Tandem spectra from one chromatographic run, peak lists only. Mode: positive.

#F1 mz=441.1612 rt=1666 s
{56.9990, 5} {70.9840, 2} {82.9861, 6} {85.0170, 3} {89.0630, 2} {97.0281, 2} {98.9840, 100} {101.1330, 3} {109.0680, 3} {111.0120, 5} {121.0250, 2} {123.0170, 3} {128.9661, 2} {135.0510, 5} {149.0770, 4} {153.1051, 3} {159.0300, 11} {163.1520, 3} {181.0150, 4} {202.0110, 2} {265.1541, 6} {315.1860, 2} {327.1741, 2} {328.0880, 10} {329.0740, 16} {352.0130, 36} {356.7791, 4} {357.4151, 2} {381.2570, 9} {384.0760, 6} {384.4710, 4} {385.1560, 26}

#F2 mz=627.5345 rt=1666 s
{66.9801, 9} {68.9841, 5} {71.0430, 10} {79.0611, 6} {81.0630, 16} {83.0860, 10} {91.0670, 12} {93.0930, 7} {95.0630, 23} {97.0891, 11} {105.0891, 8} {107.0540, 4} {109.0940, 9} {117.0000, 5} {119.0591, 15} {121.0970, 3} {123.0790, 9} {131.1360, 4} {135.1190, 4} {147.1241, 4} {149.0610, 4} {161.1600, 4} {171.1411, 3} {185.0830, 3} {203.1410, 11} {227.0241, 3} {238.9561, 3} {241.0601, 3} {267.2230, 6} {269.2240, 3} {285.1860, 3} {341.2740, 100} {395.3370, 5} {514.2800, 4} {515.4431, 22} {571.4570, 15}

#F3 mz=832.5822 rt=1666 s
{86.0471, 7} {125.0250, 2} {146.9270, 5} {184.1021, 100} {185.0240, 13} {630.5220, 3} {652.5640, 16} {776.5710, 10}

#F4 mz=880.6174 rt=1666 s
{85.0380, 17} {86.0810, 29} {125.0780, 12} {175.0171, 12} {184.0690, 45} {247.1671, 10} {252.2670, 12} {264.2500, 100} {267.9340, 26} {277.7991, 9} {305.7301, 23} {306.1711, 42} {319.0500, 15} {343.2620, 10} {356.3500, 12} {370.0830, 26} {461.1850, 21} {487.0271, 12} {492.3280, 22} {496.1410, 17} {517.2850, 22} {536.2371, 29} {560.4921, 9} {576.2830, 25} {578.2380, 14} {590.8200, 16} {602.5320, 20} {602.8750, 38} {603.2311, 14} {603.6470, 100} {620.3810, 14} {620.7020, 16} {697.6141, 11} {782.7501, 22} {821.5540, 24} {880.6080, 64}

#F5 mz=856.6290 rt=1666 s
{81.0790, 10} {82.9890, 3} {86.0950, 25} {95.0980, 6} {96.9630, 6} {99.0480, 4} {107.0550, 7} {123.1201, 5} {125.0150, 5} {132.9441, 6} {135.0900, 3} {146.9711, 25} {149.1721, 9} {159.1880, 3} {184.0600, 76} {184.9980, 6} {186.0581, 3} {189.1461, 4} {203.1460, 5} {215.0640, 3} {217.1760, 6} {229.1840, 4} {257.0370, 3} {299.0970, 4} {314.3191, 7} {343.9850, 3} {511.4560, 3} {521.3210, 4} {532.2500, 3} {572.2070, 3} {589.4790, 5} {651.4711, 10} {673.4800, 100} {673.8911, 5} {797.3380, 13} {797.7240, 16}

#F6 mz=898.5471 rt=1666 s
{86.0451, 24} {103.9940, 5} {124.9940, 9} {173.1970, 3} {184.0401, 100} {241.9910, 26} {250.9671, 4} {254.8340, 3} {259.8791, 7} {284.0670, 3} {285.3270, 4} {286.0461, 39} {303.7640, 7} {308.0121, 4} {321.8410, 4} {323.1540, 3} {352.2961, 3} {370.0470, 5} {389.9650, 3} {395.1350, 5} {437.1280, 4} {492.4120, 81} {492.9540, 8} {493.2870, 5} {502.4000, 4} {507.2180, 10} {552.9890, 3} {577.9390, 4} {587.5200, 4} {604.5760, 3} {618.3660, 3} {669.4290, 7} {796.8660, 3} {830.5630, 5} {839.2650, 3} {870.4710, 3}

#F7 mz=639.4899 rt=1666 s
{67.0400, 4} {69.0340, 16} {71.0721, 44} {71.9991, 8} {81.0990, 4} {83.0320, 19} {85.0660, 31} {85.9600, 8} {95.0821, 8} {111.1190, 10} {117.0831, 2} {125.0750, 4} {135.0920, 2} {307.2001, 2} {370.1390, 2} {471.2600, 6} {527.3790, 58} {527.9170, 4} {583.0991, 3} {583.4860, 100} {584.1490, 3} {621.6370, 5}

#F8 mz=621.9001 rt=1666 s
{253.1541, 16} {264.2641, 32} {265.3210, 28} {357.7360, 10} {384.8271, 9} {385.8340, 15} {386.1850, 11} {400.6630, 31} {407.8440, 13} {412.8210, 13} {413.6640, 53} {414.1860, 14} {428.0680, 25} {428.5000, 24} {428.8830, 25} {441.2380, 12} {455.6900, 11} {456.0610, 17} {469.6901, 37} {470.4740, 10} {470.8390, 25} {471.2341, 10} {484.7921, 27} {485.2040, 17} {488.0200, 18} {496.7720, 15} {497.8730, 58} {498.2760, 12} {512.7401, 51} {513.1800, 9} {519.7980, 12} {538.2361, 10} {539.8831, 100} {540.7430, 12} {555.3300, 17} {603.4031, 11}

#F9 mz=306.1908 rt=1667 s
{55.0300, 5} {57.0470, 12} {66.9270, 4} {72.0020, 2} {84.9580, 3} {88.0410, 9} {94.9410, 3} {97.0730, 2} {97.9510, 3} {98.9871, 100} {107.0200, 5} {109.0431, 5} {113.0951, 9} {137.0121, 4} {140.0920, 6} {145.1600, 3} {154.8581, 2} {164.1670, 2} {164.9570, 9} {170.9861, 3} {172.0700, 3} {173.9330, 2} {187.2310, 2} {190.1621, 5} {204.1070, 3} {213.8171, 2} {222.1090, 3} {228.0271, 3} {231.9140, 2} {244.1291, 7} {246.0850, 3} {264.1421, 4} {270.1111, 3} {278.0820, 3} {288.2150, 8} {289.2450, 5}

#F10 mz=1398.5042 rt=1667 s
{99.0361, 23} {461.6871, 25} {490.7971, 74} {492.1620, 29} {497.9861, 33} {504.8360, 48} {505.6811, 17} {522.1980, 29} {532.8300, 21} {546.8391, 26} {547.8010, 24} {549.6511, 27} {552.9840, 21} {554.0400, 25} {563.0160, 19} {574.8360, 100} {592.0861, 23} {602.7920, 34} {605.9790, 34} {615.9091, 26} {616.9430, 21} {625.4770, 17} {633.0670, 32} {633.9440, 44} {647.1810, 19} {662.7600, 22} {675.9430, 32} {677.8450, 21} {688.9330, 26} {691.9650, 58} {694.7090, 19} {698.7760, 25} {726.9790, 25} {786.0670, 22} {797.0660, 20} {812.2300, 22}

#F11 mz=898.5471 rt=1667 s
{85.1160, 7} {86.0871, 33} {104.1350, 14} {125.0530, 13} {184.0960, 100} {184.9880, 7} {212.9900, 4} {241.9090, 11} {243.1070, 17} {259.7961, 7} {265.1041, 4} {286.2050, 6} {286.8501, 19} {287.2050, 16} {303.0690, 4} {325.0030, 4} {443.8510, 4} {450.0910, 10} {452.2260, 6} {453.2180, 5} {470.0951, 6} {492.3700, 83} {493.3460, 19} {495.2210, 4} {508.2090, 12} {554.2640, 7} {566.4570, 9} {567.3671, 28} {571.5800, 4} {613.5490, 10} {617.6161, 5} {618.5790, 5} {724.5080, 4} {760.4670, 9} {784.7650, 5} {787.4150, 4}

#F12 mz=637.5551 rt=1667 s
{66.9841, 4} {69.0280, 6} {71.0561, 100} {79.0691, 4} {83.0990, 5} {85.0480, 77} {91.0350, 3} {93.1071, 5} {97.0740, 5} {105.0161, 4} {107.0600, 4} {109.1450, 4} {117.0570, 2} {118.9861, 4} {121.0490, 3} {123.1490, 2} {131.0830, 2} {133.0860, 5} {135.1510, 3} {147.1130, 2} {173.0490, 2} {369.2790, 2} {525.2470, 6} {581.2820, 13}

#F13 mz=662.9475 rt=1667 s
{122.9180, 7} {184.0410, 25} {267.3250, 9} {373.2820, 12} {373.8751, 11} {378.1900, 10} {388.2811, 9} {402.1230, 8} {402.9081, 19} {414.8730, 29} {415.9820, 7} {430.0450, 36} {430.7050, 13} {431.1870, 8} {431.8220, 13} {444.6720, 13} {457.0451, 10} {457.8840, 25} {471.9281, 12} {472.8430, 51} {485.6511, 13} {499.9401, 25} {500.4530, 11} {513.6280, 19} {514.6900, 38} {515.0220, 19} {528.8980, 29} {540.1940, 9} {540.9810, 7} {542.0380, 100} {549.6531, 9} {554.2841, 11} {565.3810, 9} {574.6790, 7} {623.7401, 12} {624.1470, 10}

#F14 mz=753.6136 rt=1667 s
{71.0301, 2} {86.0871, 4} {184.1521, 100} {185.0571, 29} {185.9971, 12} {570.6110, 9} {614.5880, 9}

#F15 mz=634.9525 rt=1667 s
{95.1340, 8} {121.0391, 10} {335.0680, 9} {337.2520, 26} {339.2791, 18} {356.8130, 41} {372.9270, 8} {384.4010, 15} {384.7860, 38} {385.1110, 32} {397.1300, 10} {398.6550, 12} {399.0960, 9} {399.8800, 43} {400.9281, 23} {425.3791, 10} {426.9040, 100} {440.8900, 16} {441.6550, 24} {467.7990, 9} {468.7430, 59} {469.0811, 29} {482.9500, 31} {483.7400, 21} {484.1051, 11} {498.0011, 13} {509.6850, 23} {511.0020, 98} {511.9950, 17} {525.8860, 40} {537.0200, 13} {552.9531, 67} {553.3760, 13} {557.7320, 13} {599.6291, 15} {617.2440, 24}

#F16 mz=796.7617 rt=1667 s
{87.0720, 28} {125.0960, 3} {183.2330, 14} {183.8910, 100} {510.4540, 12} {613.6271, 3} {796.7510, 47}

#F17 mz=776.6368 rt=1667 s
{79.0741, 2} {80.9861, 3} {86.0500, 8} {91.0650, 2} {93.0600, 3} {95.0601, 2} {146.9660, 10} {184.1021, 100} {185.1171, 23} {186.1140, 10} {294.3281, 3} {314.3650, 7} {315.3430, 31} {316.3351, 29} {385.3450, 34} {392.2480, 9} {571.5610, 8} {593.5701, 14} {652.6350, 2} {717.5961, 9}

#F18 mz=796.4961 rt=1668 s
{104.8910, 7} {106.0240, 2} {183.9341, 100} {510.4880, 3} {511.4850, 3}

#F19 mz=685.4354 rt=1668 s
{73.0441, 31} {91.0130, 15} {149.0430, 17} {167.0100, 14} {184.1580, 17} {221.0150, 14} {223.1630, 17} {225.0550, 19} {225.9341, 9} {227.0061, 20} {238.8930, 15} {239.2881, 14} {240.1440, 13} {240.9110, 12} {285.0370, 17} {298.9810, 29} {301.0150, 13} {313.3460, 8} {340.9531, 14} {342.9780, 24} {355.1830, 79} {356.1500, 25} {356.9680, 57} {357.3260, 15} {358.9920, 73} {359.9680, 50} {360.3890, 12} {360.9530, 90} {361.3330, 8} {413.3391, 16} {429.1360, 30} {429.9710, 20} {431.1121, 83} {523.6191, 26} {537.6550, 17} {571.6570, 100}

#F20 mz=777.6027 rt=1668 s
{79.0160, 3} {81.0400, 4} {83.0580, 3} {86.0960, 11} {91.0400, 5} {93.0770, 4} {95.0790, 5} {105.1100, 3} {107.0730, 3} {119.1170, 2} {131.1550, 3} {133.0010, 3} {146.9200, 11} {162.9370, 3} {184.0311, 100} {185.0730, 26} {186.0941, 17} {187.0271, 3} {207.9590, 4} {294.3130, 6} {314.3650, 4} {315.2121, 8} {316.2840, 19} {317.2390, 11} {385.2810, 28} {386.3680, 41} {392.2460, 6} {393.2830, 9} {572.6300, 7} {593.4581, 8} {594.5101, 14} {636.5250, 3} {653.4731, 3} {718.5780, 12} {734.6170, 3} {760.3251, 13}

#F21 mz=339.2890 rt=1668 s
{54.9401, 38} {56.9641, 75} {66.9930, 24} {69.0270, 85} {69.9800, 14} {71.0141, 49} {72.0720, 21} {80.9601, 41} {83.1020, 94} {84.0920, 13} {85.0660, 23} {93.0750, 13} {95.0580, 58} {96.0510, 12} {97.0561, 100} {98.0900, 14} {107.0920, 20} {109.0230, 38} {111.0840, 41} {112.1211, 17} {114.0560, 18} {121.1220, 32} {123.1301, 16} {125.0910, 11} {128.0071, 13} {129.1470, 11} {135.0461, 26} {136.0271, 13} {137.1740, 12} {149.0381, 18} {153.1390, 10} {163.1030, 12} {283.1090, 79} {304.2420, 36} {321.1701, 15} {322.2320, 19}

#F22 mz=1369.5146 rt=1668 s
{183.9471, 37} {461.0171, 61} {461.9530, 70} {462.8581, 30} {477.7130, 31} {489.8380, 94} {503.8600, 45} {504.8021, 59} {531.7940, 61} {532.7680, 30} {533.7250, 37} {544.9841, 51} {545.6560, 37} {545.9710, 53} {546.9460, 28} {560.1250, 42} {573.6700, 61} {583.7350, 39} {586.8820, 50} {587.9310, 100} {588.9340, 58} {590.7430, 46} {612.1141, 38} {615.6740, 73} {616.0891, 39} {620.8600, 36} {633.9330, 36} {647.0370, 40} {647.8450, 35} {648.7971, 49} {649.1570, 42} {675.9901, 56} {708.9880, 36} {786.1780, 29} {872.2110, 30} {1098.6421, 29}

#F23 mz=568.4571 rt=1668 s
{80.9830, 4} {102.1291, 3} {111.1180, 2} {123.0401, 14} {151.1110, 3} {183.8900, 8} {184.1960, 12} {266.2150, 2} {285.2310, 3} {311.1310, 9} {367.8590, 2} {368.4070, 100} {369.7390, 2} {394.4140, 3} {486.6920, 4} {512.4880, 3} {532.3990, 2} {533.5070, 2} {550.4190, 13} {550.8231, 7}

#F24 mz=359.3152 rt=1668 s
{54.9870, 7} {57.0300, 7} {69.0480, 3} {71.0841, 4} {73.0110, 4} {81.0860, 5} {85.0340, 2} {91.0030, 5} {97.0340, 3} {99.0360, 100} {100.0380, 42} {109.0810, 3} {123.1011, 4} {149.0600, 3} {165.1441, 3} {177.0990, 6} {226.0050, 3} {269.2350, 3} {270.0781, 21} {288.9870, 2} {341.1461, 8}

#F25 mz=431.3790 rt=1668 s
{57.0370, 19} {69.0490, 8} {71.0220, 16} {73.0290, 8} {85.0260, 8} {95.0810, 7} {97.0861, 12} {109.0230, 7} {123.1080, 12} {149.1161, 7} {151.0030, 21} {163.1980, 24} {164.0030, 20} {164.9821, 83} {165.9740, 73} {166.9861, 100} {169.1160, 8} {175.0600, 7} {178.2270, 7} {179.0631, 12} {190.9431, 9} {191.9970, 7} {203.0990, 7} {205.0970, 13} {206.1790, 11} {207.0511, 19} {217.1240, 14} {220.1760, 7} {221.1110, 6} {235.1111, 14} {305.2320, 10} {342.7521, 7} {361.0110, 32} {375.1240, 11} {403.2600, 10} {413.4200, 19}

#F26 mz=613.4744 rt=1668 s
{68.9491, 4} {71.0451, 100} {72.0170, 11} {81.0180, 7} {83.0200, 3} {85.0510, 64} {86.0690, 10} {93.0850, 5} {96.1241, 2} {97.0401, 4} {99.1221, 2} {105.0641, 3} {109.0490, 3} {113.1040, 2} {121.1610, 3} {130.9110, 5} {133.1001, 10} {149.1361, 2} {177.1021, 3} {203.2421, 4} {287.0780, 2} {356.8761, 3} {357.2490, 2} {358.2830, 2} {382.7901, 3} {425.3191, 7} {501.4190, 12} {502.4570, 29} {558.5220, 23} {596.5051, 7}

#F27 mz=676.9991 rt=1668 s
{358.9850, 21} {373.8170, 12} {400.8941, 24} {401.7860, 32} {402.6690, 19} {403.0191, 6} {427.0140, 15} {427.9080, 6} {428.4500, 10} {428.8010, 33} {429.1640, 16} {443.3461, 8} {443.8740, 21} {469.8930, 8} {470.3181, 9} {470.7931, 59} {484.3440, 6} {485.5180, 11} {485.8720, 14} {486.2620, 11} {486.7550, 7} {487.2251, 6} {495.3760, 7} {513.0640, 88} {516.2250, 7} {526.9581, 7} {527.6210, 12} {528.0790, 27} {554.0560, 10} {554.9330, 100} {567.5220, 7} {569.0981, 7} {586.6470, 7} {586.9800, 13} {612.5150, 12} {644.7250, 7}

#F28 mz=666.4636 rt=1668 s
{83.0181, 2} {184.0320, 7} {207.0941, 2} {216.1380, 2} {369.3951, 4} {386.2060, 3} {439.3620, 3} {440.2301, 11} {441.2610, 22} {442.1270, 11} {453.3891, 6} {495.0640, 3} {496.2370, 25} {497.4040, 75} {498.4380, 94} {520.5410, 2} {542.5541, 39} {549.5601, 3} {552.4171, 8} {553.3721, 72} {553.8630, 3} {554.3720, 95} {555.0030, 4} {567.4340, 2} {609.3351, 11} {609.6591, 12} {610.4510, 100} {611.0510, 5} {620.5961, 2} {649.9451, 2}

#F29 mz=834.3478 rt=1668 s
{86.0920, 7} {125.0060, 2} {146.9281, 7} {184.0090, 100} {314.3760, 2} {629.5930, 4} {651.5681, 20} {775.5780, 11}

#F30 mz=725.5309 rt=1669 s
{81.1151, 2} {86.0610, 14} {95.0850, 3} {96.9490, 2} {107.0031, 3} {129.0090, 4} {146.9461, 10} {149.0071, 2} {184.0420, 14} {361.3460, 11} {362.3370, 13} {364.2301, 3} {365.2090, 4} {502.4661, 2} {542.1010, 4} {542.5261, 100} {543.0440, 3} {601.5730, 5} {666.5630, 66}

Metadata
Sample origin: Homo sapiens
Instrument: Orbitrap Eclipse
Preparation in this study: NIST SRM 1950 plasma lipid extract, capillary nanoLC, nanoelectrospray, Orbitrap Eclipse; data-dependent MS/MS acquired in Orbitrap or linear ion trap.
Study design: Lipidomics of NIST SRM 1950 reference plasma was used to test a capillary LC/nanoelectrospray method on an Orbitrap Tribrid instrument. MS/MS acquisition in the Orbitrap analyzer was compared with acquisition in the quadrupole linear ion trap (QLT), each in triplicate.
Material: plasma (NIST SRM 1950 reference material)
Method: MS/MS in quadrupole linear ion trap
Project: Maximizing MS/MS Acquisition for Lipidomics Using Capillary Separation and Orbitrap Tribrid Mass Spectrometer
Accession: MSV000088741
